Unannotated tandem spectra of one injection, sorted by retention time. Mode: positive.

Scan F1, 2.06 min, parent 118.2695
m/z (Th)	Relative intensity
118.1995	1.00

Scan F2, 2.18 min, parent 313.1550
m/z (Th)	Relative intensity
103.0901	0.39
109.0560	0.34
111.1013	0.51
119.0534	0.23
123.1641	0.45
136.0840	0.38
142.9908	0.23
151.1738	0.33
153.0505	0.58
157.0842	0.31
168.9593	0.33
173.1156	0.43
179.9591	0.37
187.0583	0.24
190.0219	0.33
191.0959	0.29
233.0848	0.27
234.1773	0.60
235.0218	0.35
237.1818	0.59
238.0538	0.31
251.0273	0.28
251.8796	0.69
252.8680	0.29
253.1225	0.28
257.1296	0.85
266.1191	0.22
268.0666	0.42
269.1426	0.26
283.1459	1.00
283.9766	0.22
293.1527	0.53
293.2944	0.35
293.7520	0.27
295.2793	0.32
298.9843	0.25

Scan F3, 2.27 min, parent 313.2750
m/z (Th)	Relative intensity
101.1128	0.26
135.0958	0.26
148.0532	0.16
161.1780	0.27
167.9910	0.15
183.1156	0.27
190.0535	0.18
194.0532	0.17
215.1121	0.44
227.1740	0.24
237.1571	1.00
238.9304	0.49
239.2049	0.22
249.0659	0.38
253.0824	0.25
254.9374	0.33
257.2955	0.54
258.1685	0.21
259.0783	0.23
265.2721	0.27
267.1148	0.25
269.1990	0.26
279.0253	0.17
279.3027	0.61
283.8575	0.17
291.3025	0.16
291.8849	0.30
293.2172	0.31
294.0955	0.34
295.0599	0.53
295.2331	0.60
295.8954	0.31
296.1962	0.86
296.9792	0.70
311.3154	0.27
311.7128	0.23

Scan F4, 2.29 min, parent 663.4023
m/z (Th)	Relative intensity
332.1365	0.04
390.2405	0.03
422.0220	0.03
450.9281	0.04
495.2637	0.32
496.1917	0.17
497.3242	0.04
514.5315	0.03
551.2969	0.90
552.2661	0.30
565.0541	0.03
572.1512	0.03
574.0979	0.03
592.3344	0.03
598.9581	0.03
601.7658	0.05
604.3658	0.03
607.2891	1.00
608.3245	0.38
615.9116	0.02
616.2379	0.02
616.7099	0.05
616.9342	0.05
617.3899	0.03
618.5656	0.02
622.2734	0.03
622.4689	0.02
622.9294	0.03
626.7552	0.03
628.0118	0.04
642.7405	0.05
644.2441	0.03
644.7484	0.03
645.2491	0.03
645.4937	0.05
646.9576	0.03

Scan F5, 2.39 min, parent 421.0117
m/z (Th)	Relative intensity
127.0177	0.13
148.9941	0.15
225.0768	0.13
251.1921	0.15
263.1100	0.19
265.0951	0.20
269.1029	0.21
275.0461	0.16
277.2268	0.48
280.3344	0.10
281.2323	0.12
283.1730	0.15
293.1780	0.48
295.1905	0.16
296.1680	0.14
307.2401	0.11
308.1568	0.23
309.1975	0.29
322.1609	0.17
323.3154	0.20
329.9751	0.14
335.2347	0.46
337.1273	0.24
349.1581	0.16
361.2349	0.17
366.0218	0.11
377.2033	0.15
387.2690	0.36
388.2190	0.15
401.2646	0.37
402.2446	0.19
403.2961	1.00
404.2917	0.29
405.1765	0.42
405.8036	0.14
406.2601	0.11

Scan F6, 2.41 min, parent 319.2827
m/z (Th)	Relative intensity
123.0414	0.04
151.1605	0.08
156.1610	0.10
159.2035	0.06
181.0379	0.06
187.1384	0.05
193.0959	0.06
197.0842	0.04
203.0702	0.05
204.9646	0.05
215.0736	0.04
216.0219	0.05
217.0730	0.13
218.0179	0.05
220.9907	0.04
231.0508	0.32
232.0354	0.08
241.0128	0.05
249.0005	0.11
256.0325	0.08
257.1195	0.09
258.2095	0.06
260.9938	0.08
266.0213	0.03
266.8863	0.08
267.1122	0.13
283.1224	1.00
284.1566	0.15
286.9910	0.04
294.7033	0.04
299.2048	0.24
300.1771	0.07
300.3559	0.03
301.1306	1.00
301.8860	0.05
302.1236	0.10

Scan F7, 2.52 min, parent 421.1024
m/z (Th)	Relative intensity
177.0708	0.18
211.0686	0.26
239.1319	0.17
251.1196	0.16
266.2702	0.17
269.1747	0.23
274.7557	0.22
283.0878	0.18
291.0714	0.16
293.0797	0.39
295.2155	0.64
307.1349	0.19
308.1912	0.28
309.2678	0.19
310.1744	0.19
321.1411	0.15
322.2740	0.32
323.1934	0.49
333.2195	0.26
335.1942	0.29
336.0841	0.32
363.2196	0.44
373.0652	0.20
375.0352	0.17
377.3491	0.50
378.2105	0.23
379.3233	0.30
387.2551	0.64
388.3058	0.21
389.2712	0.22
393.3243	0.20
401.2474	0.28
403.3421	1.00
404.2702	0.33
405.3004	0.95
412.4481	0.23

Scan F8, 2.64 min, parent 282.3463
m/z (Th)	Relative intensity
109.0900	0.06
113.0532	0.05
121.1421	0.05
129.0083	0.04
133.1295	0.05
135.0927	0.14
137.1090	0.09
139.1815	0.03
142.1267	0.05
149.1523	0.19
150.9087	0.03
153.0868	0.08
155.1961	0.07
163.1614	0.04
170.1331	0.03
177.1606	0.10
181.1839	0.04
191.1423	0.08
195.0719	0.05
203.1854	0.04
205.1118	0.07
209.1459	0.06
220.1628	0.04
222.0526	0.04
225.1140	0.04
226.1394	0.16
237.0126	0.09
245.1393	0.08
247.2008	1.00
248.2804	0.04
254.9708	0.05
262.0387	0.05
263.1948	0.27
264.2446	0.04
265.2635	0.58
266.1912	0.09

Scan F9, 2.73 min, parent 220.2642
m/z (Th)	Relative intensity
102.1143	0.02
110.1139	0.02
113.1469	0.05
125.0844	0.06
127.0528	0.05
130.0842	0.13
132.9896	0.04
135.1654	0.04
144.9571	0.02
145.9906	0.14
149.1463	0.03
149.8964	0.03
150.1741	0.05
160.0667	0.05
161.0825	0.81
163.1573	0.11
173.0101	0.05
174.1165	0.11
178.0345	0.21
200.0216	0.10
200.9023	0.55
201.0716	0.12
202.1062	1.00
203.1419	0.01
205.0839	0.05
210.8323	0.02

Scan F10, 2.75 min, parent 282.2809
m/z (Th)	Relative intensity
107.1462	0.09
109.1296	0.11
111.0722	0.04
121.1144	0.08
125.0709	0.08
135.0745	0.08
136.1243	0.05
147.0101	0.05
149.1181	0.15
151.0564	0.05
163.1242	0.14
167.1420	0.05
176.1097	0.05
177.1518	0.13
181.1401	0.10
191.1781	0.13
192.1745	0.04
195.1313	0.05
205.1396	0.08
206.9981	0.04
209.2360	0.05
210.9613	0.04
221.1455	0.04
226.0182	0.15
227.1124	0.04
237.0373	0.11
245.1027	0.12
247.2209	1.00
248.2648	0.12
254.0754	0.06
259.9170	0.05
262.1061	0.10
263.1993	0.37
264.0919	0.16
265.1778	0.76
266.1469	0.10

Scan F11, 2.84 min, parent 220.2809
m/z (Th)	Relative intensity
118.0723	0.05
120.0510	0.04
133.1155	0.11
149.0842	0.05
159.0289	0.28
160.0132	0.10
161.1717	0.83
162.0532	0.12
165.0215	0.05
173.1457	0.03
175.0531	0.12
177.1909	0.07
185.1256	0.08
192.0532	0.09
196.8969	0.11
199.8975	0.10
200.9871	1.00
202.0752	0.65
203.1117	0.21
203.8331	0.03

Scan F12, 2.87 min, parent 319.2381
m/z (Th)	Relative intensity
128.1490	0.04
151.1087	0.05
156.1051	0.08
173.0635	0.04
185.1772	0.05
201.1327	0.03
207.0602	0.03
210.0218	0.04
217.0282	0.05
229.0000	0.07
231.0789	0.32
238.9905	0.04
241.2414	0.04
245.2331	0.06
249.0011	0.07
254.0106	0.04
255.1021	0.09
256.0944	0.04
256.8039	0.04
257.1115	0.11
258.0459	0.03
265.0894	0.10
267.0721	0.18
268.0403	0.06
273.1668	0.03
283.1205	0.82
284.1338	0.21
288.1042	0.04
295.7443	0.08
299.2240	0.27
300.2766	0.11
301.0961	1.00
301.9657	0.06
302.1324	0.06
303.1451	0.04
307.0844	0.03

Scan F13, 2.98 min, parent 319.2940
m/z (Th)	Relative intensity
147.1156	0.04
165.0819	0.05
169.0284	0.04
181.0899	0.05
187.0667	0.03
198.9210	0.04
202.9672	0.04
203.1505	0.05
205.2377	0.04
217.0261	0.04
229.0712	0.03
231.0188	0.24
232.0323	0.07
233.0537	0.09
248.9667	0.06
255.1505	0.09
256.0056	0.04
257.0884	0.06
259.0830	0.05
261.0531	0.04
265.0764	0.15
266.9930	0.09
273.0709	0.04
277.9582	0.04
283.1073	0.75
284.1016	0.10
290.1216	0.06
291.9453	0.03
295.9318	0.04
297.7653	0.05
299.2133	0.07
300.1677	0.10
300.7765	0.03
301.0999	1.00
301.7414	0.03
302.1268	0.22

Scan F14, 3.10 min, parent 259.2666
m/z (Th)	Relative intensity
130.0519	0.41
131.1697	0.15
132.0711	0.16
133.9276	0.16
147.1781	0.26
161.0842	0.24
171.9282	0.28
173.9786	1.00
178.9921	0.58
181.0216	0.32
187.1467	0.27
196.9948	0.20
200.0531	0.12
203.1779	0.32
204.0257	0.26
205.0532	0.17
206.1155	0.15
211.0528	0.12
212.0841	0.24
215.0531	0.19
218.8652	0.15
221.2728	0.42
222.2135	0.14
231.2716	0.31
231.9283	0.27
233.1468	0.11
234.1168	0.13
235.9281	0.24
236.8157	0.28
239.1859	0.36
240.0771	0.67
240.7843	0.31
241.0873	0.63
241.9397	0.20
245.0850	0.16

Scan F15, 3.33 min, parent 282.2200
m/z (Th)	Relative intensity
109.1413	0.05
121.1149	0.05
127.1007	0.06
133.1011	0.07
135.0942	0.20
137.0778	0.10
143.1159	0.04
149.0773	0.08
151.1907	0.13
153.1021	0.05
163.1734	0.14
170.1835	0.05
177.0948	0.05
184.2118	0.05
186.9745	0.04
191.0925	0.12
194.1156	0.04
197.1752	0.06
198.1341	0.05
204.9655	0.05
212.1105	0.06
226.1429	0.18
235.0764	0.06
237.0317	0.10
240.2198	0.06
245.1459	0.21
247.2509	1.00
248.1484	0.09
253.9520	0.04
261.9200	0.04
262.8632	0.13
263.2538	0.17
264.1598	0.12
264.8028	0.04
265.1949	0.72
266.2241	0.07

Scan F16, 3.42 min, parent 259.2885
m/z (Th)	Relative intensity
109.0839	0.17
129.0525	0.09
143.1291	0.50
149.0413	0.19
159.1470	0.14
171.2093	0.23
173.1148	0.11
173.9633	1.00
178.9593	0.47
181.1778	0.14
188.1159	0.25
189.1783	0.17
191.1158	0.15
197.0613	0.11
197.9909	0.11
201.1464	0.15
202.1160	0.45
206.0102	0.11
211.0534	0.20
223.2400	0.10
224.9282	0.15
227.1781	0.09
229.0848	0.18
229.9192	0.32
230.0882	0.32
230.7406	0.11
231.0818	0.39
231.9287	0.14
237.8661	0.33
239.1137	0.61
239.9913	0.47
240.8693	0.32
241.1582	0.22
242.0580	0.41
245.9279	0.11
249.7718	0.15

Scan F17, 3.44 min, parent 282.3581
m/z (Th)	Relative intensity
107.0295	0.06
111.1165	0.09
121.0572	0.07
125.1191	0.05
130.1090	0.05
135.0970	0.10
137.0486	0.11
139.1526	0.08
149.1698	0.17
150.0620	0.04
151.1003	0.06
156.1454	0.06
163.1554	0.12
165.1257	0.08
173.2090	0.04
177.1730	0.13
184.0758	0.09
189.0533	0.05
195.2348	0.07
198.1360	0.04
219.0526	0.05
221.1973	0.04
226.0419	0.22
227.0290	0.09
239.1042	0.06
245.1668	0.12
246.1651	0.05
247.2055	1.00
248.1410	0.08
253.1555	0.04
259.8958	0.09
263.1947	0.26
263.8972	0.04
265.1461	0.60
265.3278	0.08
266.2056	0.08

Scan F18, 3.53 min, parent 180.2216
m/z (Th)	Relative intensity
107.0517	0.01
112.1026	0.28
117.0122	0.08
119.1157	0.03
121.0479	1.00
137.1157	0.02
138.1026	0.91
139.1622	0.06
159.9000	0.07
160.0734	0.06
162.1030	0.57
163.0562	0.37
164.9591	0.02

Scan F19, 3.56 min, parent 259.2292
m/z (Th)	Relative intensity
101.9905	0.05
133.0049	0.08
137.0534	0.06
143.1290	0.10
144.0225	0.06
146.1466	0.11
159.0665	0.07
163.1297	0.18
165.1050	0.14
171.0528	0.09
173.9758	1.00
177.1780	0.11
183.0979	0.36
187.0851	0.11
190.1458	0.09
192.9612	0.08
193.2294	0.11
205.1154	0.06
215.9595	0.06
216.8689	0.08
217.1048	0.08
219.0579	0.06
221.0346	0.05
221.2118	0.05
229.2019	0.06
231.0568	0.06
235.7806	0.16
239.0680	0.48
240.2036	0.15
241.0708	0.13
251.0447	0.11

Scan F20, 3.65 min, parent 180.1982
m/z (Th)	Relative intensity
116.8924	0.17
121.0368	0.36
132.0347	0.13
134.9892	0.02
136.0845	0.03
138.0370	0.44
139.1154	0.08
160.0010	0.42
161.1822	0.10
162.1223	0.19
163.0052	1.00
177.9281	0.06

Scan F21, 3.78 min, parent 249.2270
m/z (Th)	Relative intensity
125.9901	0.14
128.1156	0.18
131.0841	0.26
132.0530	0.10
133.1463	0.08
139.1430	0.10
145.0722	0.30
149.0221	0.15
150.1160	0.34
159.1607	0.10
160.0213	0.10
162.0664	0.17
162.9842	0.33
163.1517	0.16
166.9905	0.20
170.9593	0.34
172.9604	0.16
173.9905	0.08
177.0383	0.29
187.0931	0.29
189.1073	0.32
190.9974	0.13
203.1492	0.29
204.9942	0.39
211.0128	0.15
212.0529	0.10
219.1641	0.10
221.0374	0.14
229.1732	0.69
230.1330	0.88
231.0846	1.00
231.9905	0.11
247.0845	0.16

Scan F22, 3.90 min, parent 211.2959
m/z (Th)	Relative intensity
107.0845	0.04
110.0435	0.04
110.8660	0.07
117.0157	0.03
129.0218	0.06
139.9897	0.02
141.0840	0.05
150.1247	0.11
164.1154	0.13
166.9279	0.04
169.0829	0.03
182.9906	0.11
184.1147	0.04
191.0809	1.00
191.9521	0.37
192.0923	0.07
192.7718	0.02
193.0460	0.30
194.8330	0.03

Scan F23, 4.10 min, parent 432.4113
m/z (Th)	Relative intensity
249.0934	0.03
265.1489	0.02
297.2529	0.02
311.1794	0.02
319.9784	0.02
327.0876	0.07
330.9863	0.03
335.0562	0.03
336.0833	0.02
348.7117	0.02
360.6915	0.02
370.8613	0.03
371.0656	0.02
372.1069	0.06
375.1782	0.02
376.0308	0.04
385.0609	0.03
385.8290	0.03
386.1328	0.02
386.9939	0.03
388.2092	0.02
390.7556	0.03
391.7156	0.02
395.0718	0.02
396.2730	0.02
403.1137	1.00
404.1015	0.25
405.0932	0.03
413.2028	0.04
413.9583	0.04
414.1660	0.03
415.1791	0.94
415.7494	0.03
416.2369	0.29
420.1751	0.03
429.7471	0.02

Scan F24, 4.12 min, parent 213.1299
m/z (Th)	Relative intensity
100.0534	0.25
119.0191	0.06
137.0531	0.09
139.0537	0.06
147.0592	0.16
156.0526	0.06
166.1465	0.13
167.9583	0.09
169.1648	0.10
176.1784	0.11
176.9904	0.34
183.0522	0.07
185.1113	0.32
188.1157	0.08
193.1096	0.19
194.0861	0.09
195.0556	1.00

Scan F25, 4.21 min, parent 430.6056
m/z (Th)	Relative intensity
167.0701	0.10
169.0654	0.12
178.0169	0.10
181.0542	0.16
193.0773	0.20
195.1354	0.13
207.0292	0.20
209.0403	0.17
219.1373	0.12
221.1472	0.10
233.1073	0.11
234.1040	0.92
235.1222	0.15
236.1221	0.10
249.1465	0.21
250.1975	0.12
252.0908	0.12
258.1781	0.09
267.1434	0.99
275.0674	0.14
300.0768	0.10
310.0590	0.09
338.2287	0.09
368.2415	0.15
371.2395	0.10
384.3148	0.16
394.2458	0.16
398.3317	1.00
399.3266	0.25
402.8369	0.10
411.0658	0.09
412.2833	0.65
413.2643	0.25
414.3878	0.10
415.1110	0.20
415.3227	0.09

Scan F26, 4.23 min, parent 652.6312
m/z (Th)	Relative intensity
210.1035	0.01
227.1371	0.03
244.1060	0.72
245.1001	0.07
296.1970	0.05
344.0843	0.01
355.3030	0.01
380.8711	0.04
382.2777	0.02
408.7469	0.04
408.9205	0.01
409.1694	0.07
411.0842	0.01
425.4939	0.02
438.1468	0.01
439.7387	0.02
440.1962	1.00
441.2180	0.18
472.8344	0.01
506.2449	0.05
514.9910	0.01
531.3036	0.01
540.1971	0.02
570.8036	0.02
571.3671	0.01
589.7408	0.02
593.5923	0.01
605.9608	0.02
610.7157	0.01
615.9769	0.02
620.8121	0.02
632.8611	0.02
633.7408	0.01
635.2842	0.01
641.7097	0.01

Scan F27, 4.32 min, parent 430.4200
m/z (Th)	Relative intensity
195.1088	0.18
233.2094	0.17
234.1297	0.26
235.1779	0.16
260.1412	0.20
267.1022	0.45
288.1161	0.20
295.1440	0.15
299.0842	0.15
310.0772	0.71
330.2361	0.15
334.2684	0.17
370.0413	0.34
370.7535	0.23
376.0025	0.25
383.0517	0.16
384.2642	0.16
388.0462	0.18
392.2350	0.16
392.9905	0.26
393.9099	0.17
398.3095	0.50
402.0708	0.22
403.2193	0.16
404.0261	0.16
405.0464	0.26
408.2404	0.50
411.2286	0.79
411.8625	0.19
412.2774	0.63
412.7260	0.20
413.1325	1.00
413.9999	0.25
414.2439	0.32
415.1246	0.34
428.2914	0.42

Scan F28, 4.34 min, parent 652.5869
m/z (Th)	Relative intensity
210.1616	0.06
244.1227	0.96
245.1181	0.09
250.9311	0.05
275.2093	0.06
310.0242	0.08
405.3030	0.05
409.2652	0.17
410.1379	0.09
420.0878	0.07
427.2674	0.06
440.2238	1.00
441.2296	0.21
462.8296	0.06
520.8031	0.06
536.9011	0.07
538.0629	0.06
543.5845	0.05
551.8361	0.06
580.7723	0.06
586.8608	0.08
588.8294	0.06
590.0679	0.06
605.0247	0.07
606.3901	0.12
606.6989	0.14
607.0198	0.11
607.5942	0.08
614.9250	0.09
616.3818	0.05
616.7169	0.06
633.3054	0.09
634.9346	0.07
635.1971	0.05
635.5911	0.14
645.9612	0.08

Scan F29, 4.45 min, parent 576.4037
m/z (Th)	Relative intensity
178.1421	0.02
183.1364	0.17
211.1288	0.35
212.1352	0.04
223.1012	0.13
234.0442	0.02
251.1283	0.59
252.1425	0.09
324.9688	0.02
325.2624	0.02
325.6619	0.02
326.1716	0.73
327.1909	0.13
348.1745	0.04
349.1616	0.02
392.1893	0.07
413.1375	0.02
433.3127	0.11
434.1200	0.02
439.2112	0.06
440.2662	0.02
461.2482	1.00
462.2318	0.17
463.2668	0.03
467.7437	0.02
500.3756	0.03
529.8193	0.02
530.8491	0.02
531.9103	0.02
539.0697	0.01
556.9310	0.02
557.1862	0.02
558.2389	0.03
559.1218	0.03
559.3644	0.02
560.2484	0.01

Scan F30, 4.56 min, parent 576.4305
m/z (Th)	Relative intensity
183.1201	0.22
184.0911	0.04
189.1360	0.06
211.1057	0.44
212.1173	0.07
223.1035	0.06
251.1103	0.53
252.1295	0.10
319.1392	0.04
326.1868	0.80
327.1834	0.16
360.0090	0.04
392.2542	0.04
414.3046	0.05
433.2209	0.05
439.2625	0.12
440.1614	0.05
440.3846	0.05
441.0598	0.05
461.2172	1.00
462.2740	0.15
463.2143	0.04
505.0330	0.04
514.7324	0.07
530.0822	0.05
533.2181	0.05
534.7842	0.04
541.9456	0.04
543.2145	0.04
557.0137	0.06
557.2499	0.04
557.8944	0.08
558.2098	0.06
558.5973	0.05
559.2304	0.06
561.2711	0.05

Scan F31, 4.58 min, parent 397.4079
m/z (Th)	Relative intensity
148.0843	0.01
227.1020	0.01
228.1618	0.01
236.9858	0.01
247.0843	0.19
247.9655	0.03
248.1063	0.01
265.0654	1.00
266.0708	0.21
267.2039	0.01
282.0656	0.03
282.3435	0.02
293.0421	0.02
310.0789	0.02
311.2426	0.02
322.7093	0.01
337.2111	0.02
340.0802	0.01
350.0838	0.01
352.9153	0.02
357.8973	0.01
361.9207	0.02
373.2100	0.01
374.0163	0.01
378.0828	0.02
379.0701	0.02
379.3108	0.02
383.2718	0.01
383.7717	0.01
395.8343	0.01

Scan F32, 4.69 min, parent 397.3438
m/z (Th)	Relative intensity
145.1516	0.05
201.0035	0.04
237.1433	0.05
247.0889	0.26
253.2116	0.04
258.0538	0.04
265.0697	1.00
266.0856	0.26
269.2139	0.06
271.2119	0.05
276.0673	0.05
282.2959	0.26
283.3214	0.08
284.9904	0.03
296.0249	0.03
310.0368	0.04
310.2438	0.04
336.0807	0.05
336.7092	0.04
338.1527	0.04
351.1539	0.05
354.7413	0.04
356.9957	0.04
360.1105	0.04
361.1407	0.03
361.9825	0.04
370.1180	0.06
372.9180	0.05
377.2818	0.09
377.9981	0.05
378.2407	0.06
379.0515	0.10
379.3120	0.09
380.2466	0.06
381.0975	0.05
381.3263	0.05

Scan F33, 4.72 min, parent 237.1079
m/z (Th)	Relative intensity
101.1028	0.46
102.0873	0.04
108.0590	0.03
118.0545	1.00
121.1050	0.01
131.0529	0.01
149.9816	0.06
159.0083	0.03
175.0395	0.03
177.0173	0.06
177.1988	0.01
178.0247	0.02
189.1673	0.04
191.1246	0.02
193.1404	0.01
194.9948	0.15
199.1824	0.01
207.0688	0.03
217.0794	0.04
218.1796	0.01
219.0997	0.03

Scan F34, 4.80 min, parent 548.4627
m/z (Th)	Relative intensity
177.0722	0.05
205.0486	0.14
206.0685	0.03
221.1277	0.04
223.1140	0.02
249.0232	0.10
266.1495	0.02
309.0733	0.03
353.1164	0.03
397.0556	0.06
399.1597	0.03
419.2199	0.03
459.2457	0.04
469.0426	0.04
483.7719	0.03
486.9081	0.03
487.1605	0.03
489.1377	0.03
493.5218	0.02
503.2103	0.55
503.8786	0.02
504.1973	0.13
512.0093	0.03
512.7191	0.04
513.1311	0.13
514.2211	0.02
529.0906	0.06
529.3339	0.02
529.7108	0.04
530.0259	0.03
530.5569	0.02
530.7404	0.04
531.2124	1.00
532.2170	0.20
533.2888	0.06
540.3039	0.02

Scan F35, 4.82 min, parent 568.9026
m/z (Th)	Relative intensity
213.0209	0.09
217.0843	0.04
230.0846	1.00
231.0979	0.19
232.0843	0.05
271.1160	0.04
329.1908	0.15
373.9904	0.05
422.2138	0.05
424.2159	0.06
425.3030	0.04
435.9906	0.04
439.1112	0.07
441.8972	0.04
442.0896	0.04
442.4283	0.04
503.2663	0.10
516.7426	0.05
520.1685	0.04
521.8243	0.04
522.7355	0.06
532.1782	0.04
532.7784	0.04
533.0665	0.07
533.4036	0.07
534.2056	0.05
537.9282	0.04
548.3927	0.06
549.1853	0.11
549.6815	0.11
549.9978	0.15
550.3444	0.07
550.9537	0.04
551.4290	0.06
552.1021	0.10
558.1896	0.08

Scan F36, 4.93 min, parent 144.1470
m/z (Th)	Relative intensity
114.1160	1.00

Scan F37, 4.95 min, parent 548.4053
m/z (Th)	Relative intensity
176.9436	0.05
205.1226	0.08
228.9906	0.04
253.0816	0.06
265.1215	0.04
309.2077	0.05
352.7406	0.05
352.9672	0.04
409.2601	0.04
434.5225	0.05
459.2768	0.05
460.1396	0.08
468.9312	0.05
475.2733	0.07
475.9925	0.04
490.2046	0.08
500.8543	0.08
502.1228	0.05
502.8466	0.08
503.2220	0.39
503.7561	0.05
504.1507	0.13
505.1820	0.04
505.8773	0.07
509.9905	0.07
512.1118	0.07
513.1707	0.10
515.1276	0.04
520.1782	0.06
528.9955	0.06
529.9537	0.13
530.7582	0.05
531.2288	1.00
531.8166	0.05
532.2417	0.39
539.2439	0.08

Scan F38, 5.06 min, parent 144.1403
m/z (Th)	Relative intensity
125.0883	1.00

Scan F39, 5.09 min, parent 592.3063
m/z (Th)	Relative intensity
177.0440	0.12
263.0734	0.17
334.1973	0.14
336.1756	0.09
391.2352	0.15
428.2078	0.16
446.2591	0.24
459.2685	0.15
468.7093	0.09
492.2265	0.15
492.6852	0.18
503.1724	0.16
515.7717	0.08
517.0533	0.10
522.8029	0.08
528.1099	0.09
539.8891	0.13
540.3719	0.09
543.3976	0.10
544.8823	0.09
545.7707	0.10
546.1176	0.12
546.9465	0.11
547.3043	0.50
548.1991	0.13
549.8696	0.09
555.9073	0.11
557.1052	0.14
573.1105	0.36
573.9716	0.38
574.2987	0.13
575.2357	1.00
575.6422	0.10
576.0153	0.13
576.2897	0.09
577.1119	0.09

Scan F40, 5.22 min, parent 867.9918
m/z (Th)	Relative intensity
394.3589	0.08
395.3412	0.02
396.2986	0.10
412.2846	0.16
413.3344	0.05
414.3368	0.23
415.2936	0.08
553.3422	0.02
576.3107	0.02
704.3737	0.10
705.3560	0.03
706.3604	0.03
719.4644	0.03
720.4094	0.50
721.3969	0.26
722.4247	0.71
723.4027	0.32
724.4093	0.03
808.3754	0.04
809.4955	0.03
820.4871	0.03
829.9155	0.02
832.6806	0.02
846.4316	0.02
847.2495	0.03
847.8453	0.02
848.4943	0.12
849.4628	0.06
850.0480	0.02
850.4898	0.40
851.4614	0.15
862.3955	0.05
863.3929	0.03
864.4966	0.19
865.4966	0.10
866.4489	1.00

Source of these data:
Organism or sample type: Fungi
Mass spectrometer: amaZon X
Preparation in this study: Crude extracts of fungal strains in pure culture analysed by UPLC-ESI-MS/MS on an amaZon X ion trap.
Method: UPLC-ESI-MS/MS, amaZon X
Setting: root endosphere isolate
Material: crude extract of pure fungal culture
Dataset: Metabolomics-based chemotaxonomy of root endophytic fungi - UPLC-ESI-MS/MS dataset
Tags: Endophytes, Fungi
